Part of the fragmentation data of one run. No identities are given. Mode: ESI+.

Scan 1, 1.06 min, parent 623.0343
{"mz": [216.0932,226.0049,266.9279,274.0414,291.9389,307.0357,395.9702,489.1811,518.8133,540.0040,541.0066,558.0142,558.0868,623.0359], "intensity": [40.6,45.1,46.6,39.8,44.3,40.6,68.4,41.3,48.1,68.4,53.4,43.6,40.6,100.0]}

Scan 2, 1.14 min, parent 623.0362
{"mz": [168.0057,246.9847,269.9335,294.8974,300.9358,311.9204,322.1593,339.2193,368.9107,424.7397,506.0607,558.0060,565.9935,623.0386], "intensity": [90.6,92.2,100.0,100.0,92.2,76.5,87.5,73.4,68.7,82.8,70.3,93.7,71.9,98.4]}

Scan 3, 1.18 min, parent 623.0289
{"mz": [147.0652,188.0106,269.9338,309.1780,417.3983,455.9803,457.9709,475.0447,476.8010,477.9900,499.7627,539.9979,609.0807,623.0276], "intensity": [60.7,65.5,63.1,60.7,63.1,89.3,65.5,60.7,58.3,66.7,60.7,97.6,60.7,100.0]}

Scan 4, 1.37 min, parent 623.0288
{"mz": [121.9942,227.9604,291.9480,312.0296,327.1596,335.0845,419.1789,419.8303,431.3448,443.1490,455.9950,471.8614,539.9966,623.0293], "intensity": [32.2,32.8,33.9,40.7,32.8,33.9,31.6,44.1,29.4,29.4,31.6,30.0,46.9,100.0]}

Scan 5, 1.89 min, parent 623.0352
{"mz": [125.9894,131.9531,291.9323,310.8126,329.1740,347.9892,390.0084,418.0079,475.9967,519.9852,540.0115,540.7506,558.0201,623.0396], "intensity": [40.4,38.3,41.1,41.8,60.3,46.8,48.9,43.3,53.9,39.7,92.2,39.7,95.7,100.0]}

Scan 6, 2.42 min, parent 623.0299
{"mz": [113.0488,204.9871,272.0741,347.1628,352.0092,369.1291,425.3224,455.1807,497.0250,498.9945,502.8339,539.9998,558.0261,623.0298], "intensity": [56.5,50.0,52.7,54.6,65.7,64.8,50.9,50.9,53.7,53.7,50.9,100.0,51.8,86.1]}

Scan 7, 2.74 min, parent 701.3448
{"mz": [152.0631,262.1006,270.1494,297.1493,368.2242,413.1665,430.1903,440.2477,501.9602,520.9161,532.0630,542.2211,552.2884,701.3483], "intensity": [17.4,20.4,14.0,17.4,16.1,30.8,100.0,18.1,15.3,14.6,14.8,14.2,14.6,15.7]}

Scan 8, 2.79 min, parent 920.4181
{"mz": [152.0558,155.0857,264.1165,318.1267,361.1686,411.1396,415.0990,448.1627,521.1705,577.2291,584.0353,721.3014,817.1883,916.8951], "intensity": [37.3,55.2,48.5,39.6,100.0,38.1,56.0,38.1,35.8,41.0,39.6,39.6,38.8,38.8]}

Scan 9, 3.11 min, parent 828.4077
{"mz": [242.1473,258.1058,276.1183,341.1463,440.2175,470.1844,471.1791,488.0340,488.1998,489.2026,490.2239,587.2772,681.3740,828.4131], "intensity": [16.4,11.1,11.9,11.0,9.7,12.8,12.1,10.6,100.0,28.6,11.2,27.1,11.0,20.6]}

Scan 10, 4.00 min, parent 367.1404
{"mz": [110.0779,117.0699,152.1097,180.0668,183.0913,195.0924,196.0621,209.0482,211.0863,212.0895,222.0657,238.0979,339.1521,367.1370], "intensity": [5.7,4.7,4.7,8.4,5.6,19.8,7.4,5.2,100.0,21.2,5.1,14.7,5.7,9.7]}

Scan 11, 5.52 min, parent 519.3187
{"mz": [91.0525,117.0248,131.0845,207.1356,249.1515,259.1330,259.7381,260.1628,261.1670,334.0665,343.2405,366.1484,367.1418,379.1715], "intensity": [11.5,8.5,10.1,8.5,9.5,8.1,8.8,100.0,32.7,9.5,10.5,8.7,8.2,9.4]}

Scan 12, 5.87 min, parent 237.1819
{"mz": [152.0536,154.0663,166.0609,167.0663,168.0805,179.0618,180.0668,193.0765,194.0832,195.0920,197.0654,207.0582,226.0710,235.2115], "intensity": [6.7,6.7,8.5,8.9,8.8,22.8,20.5,68.1,100.0,14.7,10.6,8.8,8.3,6.9]}

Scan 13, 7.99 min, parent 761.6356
{"mz": [184.0724,185.0760,263.0518,327.6565,331.2609,347.2557,377.2702,389.2751,390.2963,391.2812,392.3135,393.3159,394.3189,411.2651], "intensity": [36.8,6.5,5.3,5.5,5.3,6.6,5.1,5.0,5.8,9.7,100.0,27.8,6.1,5.3]}

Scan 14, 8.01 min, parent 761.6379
{"mz": [86.0936,113.0552,113.1355,172.1407,184.0726,233.1088,391.2686,392.3121,393.2649,393.3157,393.3289,394.3193,408.2712,413.1496], "intensity": [11.4,14.3,10.7,11.7,100.0,12.1,16.3,58.4,12.4,11.6,14.3,10.3,9.9,11.1]}

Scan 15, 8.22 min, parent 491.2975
{"mz": [89.0587,94.0683,127.0359,137.0966,155.0685,164.9235,194.1158,246.1395,283.1354,405.1826,414.4031,427.2721,489.3775,491.2966], "intensity": [8.7,10.9,7.9,11.2,7.4,7.9,7.7,9.4,8.2,7.7,8.2,7.7,8.0,100.0]}

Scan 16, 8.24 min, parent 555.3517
{"mz": [121.1026,169.0515,184.0725,211.1329,232.0790,239.1656,357.1892,358.1963,369.3353,386.2574,409.2877,480.4026,515.3160,555.3481], "intensity": [17.9,18.2,36.4,26.7,17.7,29.7,32.3,17.4,38.7,17.7,33.8,17.4,20.5,100.0]}

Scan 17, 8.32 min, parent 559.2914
{"mz": [172.1124,221.1135,225.0503,232.0035,237.0781,263.1618,291.1566,293.2080,304.2590,305.2593,335.2856,439.4214,467.7224,559.2892], "intensity": [15.6,14.8,12.8,11.9,13.2,11.7,12.1,11.7,11.9,14.0,12.3,16.7,12.5,100.0]}

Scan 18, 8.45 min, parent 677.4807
{"mz": [184.0718,273.1476,305.2413,345.2375,347.2552,349.2706,350.2720,351.2523,352.2529,390.2758,399.2090,421.2251,647.4160,677.4829], "intensity": [31.6,15.2,26.7,17.5,16.8,47.5,20.7,71.7,36.6,15.4,19.8,25.3,16.6,100.0]}

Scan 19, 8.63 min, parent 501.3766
{"mz": [89.0698,109.1020,212.0912,234.1148,277.2094,278.1435,282.9544,301.1361,337.2383,343.2146,362.2751,455.2863,475.4303,501.3731], "intensity": [9.2,8.3,9.5,8.3,9.9,8.9,9.6,9.8,10.1,9.2,9.8,8.3,8.9,100.0]}

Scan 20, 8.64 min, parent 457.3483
{"mz": [89.0679,121.0978,158.1202,166.1251,167.0153,184.0737,205.0238,237.1262,283.2620,306.2592,318.6903,346.3258,414.2849,457.3473], "intensity": [10.6,9.2,14.1,8.5,8.8,13.4,8.5,9.4,8.8,8.8,10.2,9.5,8.8,100.0]}

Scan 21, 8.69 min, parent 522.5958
{"mz": [85.0308,95.0850,109.1029,140.0353,184.0696,184.0884,211.1023,218.0995,219.2120,264.0518,264.2791,307.1994,395.2348,522.5951], "intensity": [5.5,5.7,5.1,7.2,8.2,5.9,5.6,5.1,6.9,5.4,5.6,5.5,5.2,100.0]}

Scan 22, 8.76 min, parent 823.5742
{"mz": [104.1050,184.0736,189.0699,274.0912,302.1448,315.1842,376.2092,401.2889,473.2060,522.5941,566.5108,578.5316,683.5900,823.5775], "intensity": [12.6,53.0,11.8,13.6,12.6,14.0,11.6,11.4,12.6,12.2,11.4,12.6,12.2,100.0]}

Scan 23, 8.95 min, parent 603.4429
{"mz": [165.1277,177.1819,194.1158,295.1508,319.2569,321.2391,333.2816,335.2633,376.4096,404.2767,439.3582,475.3010,575.4019,603.4402], "intensity": [11.2,9.2,11.4,9.8,11.9,15.8,12.5,10.0,9.0,9.4,10.6,10.3,10.9,100.0]}

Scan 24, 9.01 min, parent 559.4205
{"mz": [151.1480,161.1419,190.0551,215.1187,279.1849,299.2390,301.1815,305.2346,332.2529,437.2527,528.6673,557.4008,557.4601,559.4163], "intensity": [12.0,14.1,12.0,12.9,12.7,12.5,14.5,11.6,11.6,11.6,11.4,11.4,12.0,100.0]}

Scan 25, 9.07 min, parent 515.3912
{"mz": [84.0895,96.0899,105.0787,109.0977,123.1153,131.1097,149.1288,179.0149,207.1100,239.2379,257.2502,262.9647,388.1110,515.3948], "intensity": [16.6,15.7,17.3,21.0,17.0,18.1,15.9,14.8,15.7,24.8,43.4,16.4,15.0,100.0]}

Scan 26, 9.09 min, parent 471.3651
{"mz": [101.0749,133.0583,142.0870,143.9817,150.1378,163.1185,177.1665,184.1199,225.9363,239.1480,433.0932,468.5385,469.1583,471.3653], "intensity": [10.6,8.2,7.8,7.6,8.6,8.5,7.8,8.9,8.1,8.2,9.8,8.3,8.2,100.0]}

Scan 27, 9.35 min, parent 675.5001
{"mz": [117.0893,217.0527,303.2440,319.2599,347.2918,362.2147,381.2981,382.2432,395.0530,437.2336,527.0588,590.0165,672.4761,675.5026], "intensity": [9.9,10.4,10.0,13.0,24.5,10.9,12.3,10.0,14.0,10.2,10.9,11.2,15.0,100.0]}

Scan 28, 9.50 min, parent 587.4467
{"mz": [124.0691,124.0891,184.0714,208.1871,220.1801,301.2159,353.0320,361.3229,363.2866,437.2442,584.3817,585.3719,585.4407,587.4491], "intensity": [11.5,11.7,15.5,11.0,12.6,11.3,15.5,12.4,14.1,12.2,11.0,11.3,11.0,100.0]}

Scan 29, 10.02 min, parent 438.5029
{"mz": [95.0865,135.1232,147.1164,149.0218,181.0954,188.1470,205.1295,212.0914,223.1692,248.1394,294.2021,317.2907,422.3802,438.5016], "intensity": [23.8,11.6,8.8,18.0,9.1,9.7,9.7,15.3,9.5,8.8,9.8,10.6,10.1,100.0]}

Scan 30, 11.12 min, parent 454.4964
{"mz": [85.0747,161.0557,173.0806,174.0993,193.1197,226.2514,231.1384,248.0575,254.2824,324.2930,376.3625,436.4868,452.5169,454.4996], "intensity": [12.4,16.5,12.0,15.0,14.0,24.1,12.6,13.2,18.8,13.0,12.2,15.3,12.4,100.0]}

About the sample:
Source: Pseudomonas aeruginosa
Instrument: maXis
Study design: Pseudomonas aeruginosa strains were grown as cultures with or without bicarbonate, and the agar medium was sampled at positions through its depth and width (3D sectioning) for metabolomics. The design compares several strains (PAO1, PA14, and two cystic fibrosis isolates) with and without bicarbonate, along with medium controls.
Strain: PACF08
Treatment: no bicarbonate (control)
Title: Bicarbonate and Pseudomonas 3D
Accession: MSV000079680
